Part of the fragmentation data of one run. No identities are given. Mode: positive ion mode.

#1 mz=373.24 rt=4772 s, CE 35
moz = { 241.49,249.26,279.39,283.39,284.54,319.20,339.10,346.52,355.27,356.28 };
int = { 10,7,16,100,7,9,7,7,62,16 };

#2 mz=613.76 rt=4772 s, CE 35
moz = { 429.38,439.69,495.27,521.04,566.70,595.10,596.29 };
int = { 16,14,25,76,19,25,100 };

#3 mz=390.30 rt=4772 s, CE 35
moz = { 323.08,341.32,355.15,359.07,372.43 };
int = { 2,100,4,15,3 };

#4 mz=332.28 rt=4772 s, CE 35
moz = { 95.00,105.01,181.16,183.22,185.08,253.38,268.72,296.63,301.10,313.97 };
int = { 31,28,100,47,31,37,40,33,37,55 };

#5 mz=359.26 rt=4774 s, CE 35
moz = { 205.16,237.38,252.51,289.15,296.42,311.26,325.04,341.58,342.28,343.27 };
int = { 23,22,20,27,25,22,30,28,100,20 };

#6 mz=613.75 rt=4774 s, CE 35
moz = { 233.08,264.71,294.34,317.28,386.63,595.43,596.36,599.54 };
int = { 23,8,8,54,19,100,18,41 };

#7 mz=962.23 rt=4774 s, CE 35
moz = { 796.21,894.97 };
int = { 100,72 };

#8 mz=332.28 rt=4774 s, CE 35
moz = { 124.98,169.12,190.55,217.53,221.12,237.28,286.46,297.05,314.34,315.22 };
int = { 10,13,21,19,54,15,36,68,100,64 };

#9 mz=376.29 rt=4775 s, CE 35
moz = { 154.88,199.28,281.17,309.14,313.16,326.58,332.23,341.22,358.14,358.94 };
int = { 9,6,15,7,9,17,7,100,31,65 };

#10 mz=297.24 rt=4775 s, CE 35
moz = { 108.78,113.76,153.14,191.14,209.31,237.41,239.37,251.46,261.01,279.29 };
int = { 5,4,8,5,3,6,9,6,7,100 };

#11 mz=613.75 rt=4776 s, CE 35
moz = { 176.82,324.04,398.38,463.39,545.49 };
int = { 20,25,100,44,67 };

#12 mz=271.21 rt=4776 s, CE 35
moz = { 94.92,128.87,153.14,155.16,171.09,185.11,187.26,193.46,211.21,253.19 };
int = { 7,6,3,3,9,3,3,7,8,100 };

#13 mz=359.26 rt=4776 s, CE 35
moz = { 110.89,184.75,213.21,252.48,257.15,266.30,275.33,329.16,342.19,343.12 };
int = { 14,12,14,11,14,12,10,17,100,29 };

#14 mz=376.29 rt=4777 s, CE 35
moz = { 151.05,215.40,219.15,316.41,327.34,334.94,340.28,341.32,358.24,359.06 };
int = { 16,12,12,22,62,9,18,89,48,100 };

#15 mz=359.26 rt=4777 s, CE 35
moz = { 150.85,175.09,217.28,235.17,248.95,252.22,293.36,328.88,342.12,343.06 };
int = { 9,11,9,11,9,13,11,10,100,15 };

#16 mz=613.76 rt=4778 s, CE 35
moz = { 403.32,465.27,521.43,526.48,542.82,546.55,555.07,594.46,595.78,596.51 };
int = { 45,36,36,80,42,47,30,38,100,67 };

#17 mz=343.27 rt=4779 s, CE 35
moz = { 325.32 };
int = { 100 };

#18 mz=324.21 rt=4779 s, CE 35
moz = { 212.07,268.15 };
int = { 3,100 };

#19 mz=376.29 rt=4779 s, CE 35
moz = { 173.33,206.92,211.27,220.69,226.33,275.61,336.91,341.29,358.46,359.15 };
int = { 17,15,17,15,20,16,19,100,50,82 };

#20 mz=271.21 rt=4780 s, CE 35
moz = { 128.98,137.12,142.98,156.89,171.00,174.91,193.13,210.90,225.05,253.15 };
int = { 5,4,6,8,7,4,6,5,5,100 };

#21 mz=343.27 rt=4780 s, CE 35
moz = { 325.37 };
int = { 100 };

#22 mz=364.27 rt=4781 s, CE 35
moz = { 124.80,150.97,219.31,235.00,266.05,305.43,322.25,328.56,333.11,346.14 };
int = { 18,18,27,18,29,17,17,23,33,100 };

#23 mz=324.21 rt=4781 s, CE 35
moz = { 212.17,268.14 };
int = { 4,100 };

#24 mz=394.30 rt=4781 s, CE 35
moz = { 149.21,176.60,254.24,323.26,326.57,340.86,341.46,376.58,377.40,381.50 };
int = { 46,40,39,51,52,100,35,45,71,39 };

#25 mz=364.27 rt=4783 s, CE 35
moz = { 111.14,145.10,150.25,154.96,169.10,218.07,237.14,298.39,333.22,345.97 };
int = { 33,31,24,43,100,70,61,24,25,93 };

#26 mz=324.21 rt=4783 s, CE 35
moz = { 212.15,268.16,309.15 };
int = { 3,100,2 };

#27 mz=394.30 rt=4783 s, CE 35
moz = { 265.17,297.42,358.28,359.28,377.31,382.19,385.38 };
int = { 23,17,12,17,100,6,9 };

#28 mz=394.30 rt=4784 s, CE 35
moz = { 207.14,240.27,284.44,311.15,323.59,325.52,359.06,376.40,377.17 };
int = { 13,19,24,52,17,21,12,9,100 };

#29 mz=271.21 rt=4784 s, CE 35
moz = { 96.88,111.00,129.11,140.93,142.94,157.10,189.24,193.18,225.19,253.16 };
int = { 4,4,3,2,11,2,2,4,8,100 };

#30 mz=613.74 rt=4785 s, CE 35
moz = { 188.64,282.95,325.29,436.79,513.32,522.10,590.35,595.40,596.19,609.99 };
int = { 22,12,11,38,23,30,31,12,100,11 };

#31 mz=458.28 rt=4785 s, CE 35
moz = { 186.93,332.02,380.89,385.60,412.32,422.99,425.72,439.87,441.27,449.44 };
int = { 31,34,30,39,28,46,28,100,26,55 };

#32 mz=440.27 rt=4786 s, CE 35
moz = { 265.36,268.64,275.95,329.14,353.12,370.64,394.39,404.98,421.71,422.42 };
int = { 45,23,26,29,75,28,53,27,74,100 };

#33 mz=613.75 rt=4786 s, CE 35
moz = { 415.45,425.56,543.31,567.89,572.47,595.99,596.62,605.00 };
int = { 96,57,100,33,43,50,70,97 };

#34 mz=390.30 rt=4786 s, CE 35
moz = { 145.35,169.30,256.20,299.14,337.53,341.30,344.35,355.09,358.80,372.60 };
int = { 3,4,4,3,3,100,6,13,18,7 };

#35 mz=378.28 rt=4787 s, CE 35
moz = { 137.01,161.03,237.47,290.19,291.33,328.56,343.07,345.43,360.16,361.11 };
int = { 32,19,20,19,19,23,47,18,100,74 };

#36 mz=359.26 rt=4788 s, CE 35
moz = { 204.18,247.33,251.19,255.32,265.25,313.26,315.33,323.25,328.04,341.29 };
int = { 2,6,10,4,3,3,4,3,2,100 };

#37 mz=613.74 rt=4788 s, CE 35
moz = { 201.02,375.92,525.83,560.58,595.58,596.27 };
int = { 23,100,11,14,52,7 };

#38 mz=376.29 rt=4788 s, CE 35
moz = { 137.00,178.79,207.24,211.24,215.33,289.24,310.88,343.17,359.96,360.98 };
int = { 16,14,24,16,40,14,17,52,33,100 };

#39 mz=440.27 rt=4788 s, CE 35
moz = { 189.08,209.15,243.41,305.57,378.61,396.34,404.88,409.04,421.86,423.07 };
int = { 22,57,23,20,26,32,48,20,100,60 };

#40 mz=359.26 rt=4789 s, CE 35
moz = { 212.93,219.20,251.23,254.91,265.44,297.47,310.13,315.15,323.35,341.23 };
int = { 7,3,32,3,3,4,3,7,7,100 };

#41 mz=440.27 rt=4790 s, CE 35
moz = { 171.15,215.10,269.30,309.04,345.79,353.40,404.86,422.43,431.46 };
int = { 22,52,13,68,28,9,100,79,22 };

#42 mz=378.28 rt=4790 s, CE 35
moz = { 127.06,208.14,216.95,225.20,232.93,259.45,321.50,342.87,360.23,361.34 };
int = { 8,9,8,17,21,8,15,31,100,44 };

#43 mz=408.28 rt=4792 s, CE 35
moz = { 138.89,173.06,199.34,223.20,240.67,253.33,258.14,281.40,311.30,390.48 };
int = { 100,39,49,51,42,32,53,51,34,51 };

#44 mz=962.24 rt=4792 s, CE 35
moz = { 876.08,944.03 };
int = { 100,29 };

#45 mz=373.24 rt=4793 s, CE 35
moz = { 174.78,187.12,197.08,265.09,279.37,283.50,327.32,337.48,338.41,355.13 };
int = { 17,14,21,20,20,33,14,29,15,100 };

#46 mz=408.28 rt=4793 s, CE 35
moz = { 136.95,204.21,281.28,304.47,323.28,341.22,346.26,359.15,390.43,391.57 };
int = { 28,33,31,48,63,83,76,100,85,83 };

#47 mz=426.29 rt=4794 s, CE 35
moz = { 209.14,285.26,291.20,295.04,325.35,339.38,398.95,408.12,411.25,420.04 };
int = { 9,8,5,8,10,14,5,100,15,5 };

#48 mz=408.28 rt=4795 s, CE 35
moz = { 149.17,260.24,265.04,281.43,323.34,341.28,359.26,372.82,373.43,390.44 };
int = { 13,9,16,9,36,20,20,19,13,100 };

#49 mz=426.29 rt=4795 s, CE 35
moz = { 216.97,227.09,297.40,357.74,365.54,377.64,384.49,390.50,408.38,426.31 };
int = { 23,40,28,36,100,28,39,43,51,42 };

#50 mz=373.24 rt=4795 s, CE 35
moz = { 195.44,202.91,214.82,279.48,281.19,286.93,311.30,337.18,355.30,364.44 };
int = { 33,24,11,21,23,23,22,13,100,25 };

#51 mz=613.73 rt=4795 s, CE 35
moz = { 331.49,407.09,455.47,489.75,523.58,559.41,567.37,578.42,591.22,595.88 };
int = { 49,40,74,87,92,69,68,30,30,100 };

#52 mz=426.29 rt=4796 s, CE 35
moz = { 203.40,236.96,265.26,380.30,385.50,390.01 };
int = { 27,7,12,9,100,13 };

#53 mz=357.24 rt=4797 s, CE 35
moz = { 161.22,193.16,195.30,199.30,246.86,263.20,280.23,296.94,339.43,343.23 };
int = { 3,4,13,4,6,5,4,5,100,3 };

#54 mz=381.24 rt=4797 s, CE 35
moz = { 177.26,202.87,250.93,263.27,267.93,297.03,311.26,345.24,350.14,363.32 };
int = { 31,15,25,16,38,19,14,35,66,100 };

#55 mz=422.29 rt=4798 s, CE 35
moz = { 171.05,217.11,229.33,265.31,281.08,337.15,355.23,390.15,403.99,405.33 };
int = { 20,30,46,100,22,42,21,22,41,69 };

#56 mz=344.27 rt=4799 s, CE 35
moz = { 132.31,295.31,308.24,313.17,326.33,327.10 };
int = { 3,19,4,6,100,5 };

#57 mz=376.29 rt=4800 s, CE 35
moz = { 129.99,155.09,177.25,228.25,272.18,327.43,341.20,358.93,364.06,366.90 };
int = { 10,6,10,10,7,8,100,14,8,17 };

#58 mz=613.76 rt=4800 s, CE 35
moz = { 341.08,413.50,459.69,595.17,596.53 };
int = { 100,83,30,65,19 };

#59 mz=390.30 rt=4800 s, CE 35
moz = { 259.21,263.03,277.81,298.12,327.16,341.34,355.18,359.16,373.14,379.77 };
int = { 3,4,5,4,3,100,8,8,4,7 };

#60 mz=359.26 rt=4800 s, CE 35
moz = { 119.15,241.19,251.41,257.28,311.14,324.31,325.02,328.87,342.20,343.19 };
int = { 14,11,14,15,14,17,14,19,100,25 };

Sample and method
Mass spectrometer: LTQ-FT (Thermo Fisher Scientific)
Sample: a blank or control run
Study: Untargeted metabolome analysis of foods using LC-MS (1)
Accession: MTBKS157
